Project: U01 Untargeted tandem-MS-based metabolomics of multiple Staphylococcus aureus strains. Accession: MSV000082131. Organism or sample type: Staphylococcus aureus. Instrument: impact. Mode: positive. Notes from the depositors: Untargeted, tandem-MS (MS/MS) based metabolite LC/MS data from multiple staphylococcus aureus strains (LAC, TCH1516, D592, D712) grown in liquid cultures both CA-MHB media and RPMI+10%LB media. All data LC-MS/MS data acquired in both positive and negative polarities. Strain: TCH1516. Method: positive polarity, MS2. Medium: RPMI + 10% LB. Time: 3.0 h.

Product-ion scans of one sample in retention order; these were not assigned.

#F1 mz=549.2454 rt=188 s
msms = {
    369.143: 26,
    258.109: 22,
    244.129: 88,
    241.082: 32,
    229.154: 100,
    226.083: 20,
    213.087: 20,
    211.144: 27,
    195.076: 20,
    183.149: 18
}

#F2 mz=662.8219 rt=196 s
msms = {
    662.821: 100,
    622.028: 49,
    416.130: 24,
    346.131: 34,
    329.095: 30,
    245.078: 32,
    235.118: 33,
    231.097: 36,
    203.102: 77,
    110.069: 31
}

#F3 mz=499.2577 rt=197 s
msms = {
    475.214: 22,
    474.209: 100,
    446.216: 30,
    363.176: 44,
    346.153: 45,
    314.171: 55,
    302.158: 13,
    266.126: 16,
    217.118: 72,
    191.082: 22
}

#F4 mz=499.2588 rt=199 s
msms = {
    475.212: 25,
    474.210: 100,
    446.213: 27,
    363.177: 53,
    346.152: 54,
    314.171: 56,
    217.119: 82,
    191.082: 30,
    181.097: 16,
    110.072: 20
}

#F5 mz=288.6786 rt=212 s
msms = {
    251.150: 24,
    224.157: 7,
    223.156: 59,
    206.131: 12,
    179.137: 8,
    178.134: 59,
    116.070: 20,
    111.075: 8,
    110.071: 100,
    93.047: 5
}

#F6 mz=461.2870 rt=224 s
msms = {
    361.196: 31,
    360.193: 70,
    348.185: 19,
    264.143: 29,
    263.140: 100,
    229.158: 16,
    223.157: 11,
    197.129: 20,
    183.150: 12,
    169.133: 23
}

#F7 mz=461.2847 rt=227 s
msms = {
    361.197: 22,
    360.192: 54,
    348.187: 17,
    264.143: 14,
    263.139: 100,
    229.157: 17,
    215.139: 11,
    195.117: 12,
    169.133: 24,
    129.102: 12
}

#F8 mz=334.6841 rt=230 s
msms = {
    309.144: 21,
    239.139: 18,
    229.153: 35,
    212.102: 35,
    201.123: 100,
    195.077: 19,
    184.108: 23,
    167.081: 41,
    156.102: 40,
    125.071: 17
}

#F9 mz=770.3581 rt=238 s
msms = {
    541.244: 8,
    443.185: 5,
    442.181: 42,
    329.182: 6,
    329.097: 23,
    244.129: 13,
    231.115: 10,
    230.113: 100,
    213.087: 6,
    133.059: 5
}

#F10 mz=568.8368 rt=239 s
msms = {
    469.248: 8,
    468.246: 34,
    339.203: 21,
    231.117: 11,
    230.114: 100,
    227.122: 5,
    226.119: 37,
    213.087: 20,
    198.124: 7,
    129.102: 5
}

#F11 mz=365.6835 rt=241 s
msms = {
    245.170: 11,
    244.166: 85,
    226.154: 15,
    217.133: 25,
    168.084: 11,
    167.081: 100,
    147.113: 46,
    130.087: 10,
    129.102: 11,
    120.079: 11
}

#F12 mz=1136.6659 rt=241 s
msms = {
    1136.661: 100,
    909.511: 6,
    908.568: 13,
    907.562: 24,
    808.499: 6,
    730.352: 6,
    681.403: 6,
    680.397: 17,
    581.327: 6,
    468.249: 5
}
